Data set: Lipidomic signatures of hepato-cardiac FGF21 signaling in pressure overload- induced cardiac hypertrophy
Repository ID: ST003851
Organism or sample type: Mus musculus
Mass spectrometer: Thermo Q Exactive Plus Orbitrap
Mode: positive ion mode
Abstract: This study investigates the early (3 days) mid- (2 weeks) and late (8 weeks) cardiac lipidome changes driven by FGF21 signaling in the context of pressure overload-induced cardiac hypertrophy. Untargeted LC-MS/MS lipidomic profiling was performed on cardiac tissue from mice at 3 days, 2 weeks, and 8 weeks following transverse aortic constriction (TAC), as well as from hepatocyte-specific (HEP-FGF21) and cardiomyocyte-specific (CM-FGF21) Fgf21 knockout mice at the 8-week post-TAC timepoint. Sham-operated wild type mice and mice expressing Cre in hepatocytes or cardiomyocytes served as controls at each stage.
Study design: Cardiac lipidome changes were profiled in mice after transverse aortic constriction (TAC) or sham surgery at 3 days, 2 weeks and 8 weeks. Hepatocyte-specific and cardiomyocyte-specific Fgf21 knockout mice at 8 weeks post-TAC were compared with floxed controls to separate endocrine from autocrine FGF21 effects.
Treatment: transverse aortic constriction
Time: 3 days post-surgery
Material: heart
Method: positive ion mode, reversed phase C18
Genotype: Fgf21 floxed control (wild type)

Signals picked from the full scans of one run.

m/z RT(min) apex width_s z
422.3838 1.54 8.4e4 54 -
326.3053 1.54 7.5e4 4 -
708.9538 1.55 4.4e5 6 2
476.3142 1.55 3.6e5 5 1
508.3767 1.55 2.8e5 6 1
394.3524 1.55 9.6e4 65 -
289.2523 1.55 8.9e4 3 -
504.3443 1.55 8.5e4 7 -
536.3716 1.56 1.3e5 6 -
468.3089 1.56 1.1e5 5 -
478.3895 1.58 1.0e5 12 1
464.3139 1.60 5.3e5 5 1
440.3735 1.60 3.2e5 8 1
658.4532 1.61 2.0e5 5 1
650.4397 1.61 1.6e5 8 1
354.3365 1.61 8.8e4 9 -
664.4194 1.62 1.2e5 4 -
686.4397 1.64 7.4e4 5 -
710.4434 1.65 2.2e5 6 3
432.2876 1.65 1.6e5 5 1
533.3347 1.65 1.2e5 5 -
533.0839 1.65 1.1e5 5 2
1065.1616 1.65 7.6e4 5 2
421.4154 1.65 7.2e4 3 -
614.4269 1.68 1.8e5 6 1
716.5522 1.68 7.2e4 5 -
300.2894 1.71 4.3e5 4 1
211.1935 1.71 1.5e5 23 -
239.2246 1.71 7.6e4 24 -
624.3873 1.71 7.5e4 6 -
646.4167 1.71 7.3e4 8 -
382.3676 1.72 1.2e5 5 -
672.5258 1.72 9.7e4 5 -
704.4498 1.72 7.2e4 5 -
312.3618 1.75 3.2e5 5 1
427.3891 1.75 7.0e4 4 -
628.4990 1.76 1.4e5 5 -
412.4259 1.76 6.8e4 30 -
608.3915 1.77 6.3e5 7 1
552.3296 1.77 1.3e5 5 -
617.2640 1.77 1.1e5 8 -
797.5380 1.77 1.0e5 3 -
1198.5863 1.77 8.9e4 4 1
387.3095 1.77 8.8e4 4 -
614.3272 1.77 8.5e4 8 -
270.2784 1.77 8.1e4 3 -
427.3021 1.77 8.0e4 4 -
450.3778 1.77 7.8e4 4 -
582.4230 1.79 1.7e6 5 1
388.3928 1.79 1.2e6 6 1
1069.7153 1.79 8.5e5 4 1
562.3258 1.79 8.5e5 6 1
543.3432 1.79 3.7e5 6 2
608.3223 1.79 3.3e5 7 1
1058.7183 1.79 2.8e5 3 2
627.4695 1.79 2.4e5 4 1
552.8293 1.79 2.0e5 5 2
184.0730 1.79 2.0e5 5 -
592.3446 1.79 2.0e5 8 1
568.4078 1.79 1.9e5 5 -
535.3538 1.79 1.9e5 5 2
614.3397 1.79 1.9e5 8 1
506.3608 1.79 1.8e5 6 -
626.2949 1.79 1.7e5 6 -
805.0254 1.79 1.5e5 3 -
657.4798 1.79 1.5e5 4 1
814.5113 1.79 1.4e5 3 2
570.3995 1.79 1.3e5 6 -
808.0338 1.79 1.2e5 4 2
1076.1916 1.79 1.2e5 3 -
426.3936 1.79 8.9e4 4 -
951.7349 1.79 7.7e4 4 -
326.3774 1.79 7.6e4 7 -
623.2866 1.79 6.8e4 5 -
326.3046 1.80 3.7e5 5 1
627.2926 1.80 2.5e5 6 1
584.4716 1.80 1.7e5 5 1
622.4070 1.80 1.1e5 7 -
730.5668 1.80 8.5e4 5 -
1140.6277 1.80 7.8e4 3 -
637.3398 1.80 7.3e4 5 -
287.2362 1.81 2.0e5 8 1
631.3296 1.81 9.1e4 9 -
354.3359 1.83 3.0e5 5 1
399.3939 1.83 1.8e5 5 1
369.3832 1.83 1.2e5 5 -
412.3890 1.83 1.1e5 5 -
686.5410 1.83 9.6e4 3 -
441.4408 1.83 9.5e4 5 -
649.2743 1.83 8.7e4 8 -
398.3736 1.83 8.2e4 4 -
413.4096 1.83 7.6e4 5 -
550.3858 1.84 2.0e6 5 1
767.5564 1.84 2.8e5 5 -
540.4458 1.84 2.0e5 5 1
384.2814 1.84 1.9e5 5 -
336.3252 1.84 1.1e5 6 -
362.2682 1.84 1.1e5 8 -
723.5302 1.84 9.6e4 4 -
648.4226 1.84 9.3e4 5 -
554.1755 1.86 3.2e5 5 1
582.2068 1.86 2.7e5 5 1
261.2282 1.86 2.2e5 35 -
371.1007 1.86 2.0e5 5 -
572.3687 1.86 1.0e5 6 -
430.3884 1.88 1.0e6 5 1
642.5151 1.88 1.2e5 4 -
566.3453 1.88 1.2e5 9 1
464.3130 1.88 7.2e4 6 -
440.4098 1.89 5.0e5 9 1
504.3062 1.89 4.6e5 6 1
496.4206 1.89 2.1e5 6 1
400.3783 1.89 2.1e5 4 -
195.1227 1.89 1.8e5 24 -
526.2874 1.89 1.4e5 4 -
472.3996 1.89 1.4e5 6 -
386.1647 1.89 1.3e5 4 -
482.3159 1.90 2.1e5 7 -
585.2710 1.90 1.4e5 4 -
396.3836 1.90 1.4e5 9 -
211.1934 1.92 1.2e5 13 -
370.3678 1.94 3.9e5 5 1
452.3949 1.94 1.8e5 6 1
598.4893 1.94 1.3e5 4 -
355.2883 1.94 9.5e4 91 -
438.3941 1.94 6.9e4 4 -
239.2246 1.95 6.9e4 10 -
298.3466 1.96 1.4e5 7 -
282.2789 1.97 5.1e5 5 1
767.5576 1.97 3.8e5 5 1
554.4634 1.99 1.4e5 5 -
674.4396 1.99 1.2e5 6 1
691.5302 2.01 1.0e6 4 1
415.2369 2.01 7.6e5 5 1
727.6013 2.01 7.1e5 4 1
353.2662 2.01 5.0e5 5 1
713.5855 2.01 5.0e5 4 1
399.2591 2.01 4.8e5 5 1
745.5145 2.01 3.5e5 4 1
313.2735 2.01 3.3e5 5 -
331.2843 2.01 3.0e5 5 -
483.2245 2.01 1.5e5 5 -
714.4735 2.01 1.4e5 4 -
726.6046 2.01 1.4e5 4 -
425.2223 2.01 1.4e5 5 -
480.4050 2.01 1.4e5 6 1
714.6059 2.01 1.4e5 4 -
686.5737 2.01 1.2e5 4 -
408.3684 2.01 1.0e5 7 -
437.1936 2.01 1.0e5 5 -
729.5369 2.01 9.6e4 4 -
726.4711 2.01 9.6e4 5 -
348.3108 2.01 8.4e4 4 -
533.2805 2.01 7.6e4 4 -
494.3626 2.01 7.4e4 4 -
696.5263 2.04 9.4e4 5 -
508.3766 2.04 7.2e4 6 -
444.3796 2.05 1.0e5 3 -
431.3845 2.06 2.4e5 4 1
510.4369 2.06 1.3e5 5 -
430.3640 2.06 8.4e4 4 -
445.4001 2.07 9.0e4 4 -
557.4140 2.07 7.0e4 4 2
584.3950 2.09 2.3e5 4 1
546.3711 2.10 3.3e5 4 1
560.3868 2.10 2.3e5 4 -
459.2654 2.10 1.4e5 4 -
652.4998 2.10 1.1e5 4 1
504.3242 2.10 1.0e5 3 -
850.5424 2.10 1.0e5 7 2
488.4098 2.10 9.9e4 6 1
604.1291 2.12 8.2e4 7 -
603.8780 2.13 7.3e4 6 2
698.3397 2.15 3.5e5 5 1
740.3867 2.15 2.9e5 5 1
510.3914 2.15 2.7e5 7 1
754.4025 2.15 2.0e5 5 1
670.3085 2.15 1.9e5 5 -
653.2820 2.15 1.5e5 5 -
466.4092 2.15 1.2e5 6 -
608.4726 2.15 8.7e4 4 -
712.3552 2.16 1.6e5 5 -
560.3685 2.16 1.1e5 5 -
654.3313 2.18 1.3e5 4 -
682.3628 2.18 1.2e5 5 -
738.4253 2.18 9.0e4 4 -
466.3287 2.19 7.5e5 6 1
442.3883 2.19 2.1e5 12 1
724.4096 2.19 1.1e5 5 1
488.3107 2.19 7.5e4 6 -
195.1227 2.21 1.7e5 10 -
384.3833 2.22 8.6e4 5 -
422.3840 2.24 6.9e4 25 -
433.2852 2.25 4.1e5 4 1
431.3847 2.25 2.5e5 4 1
228.1957 2.25 2.5e5 6 1
445.4001 2.25 9.5e4 4 -
244.1906 2.27 9.0e4 7 -
517.3676 2.30 6.7e4 3 1
430.3893 2.31 2.2e5 5 1
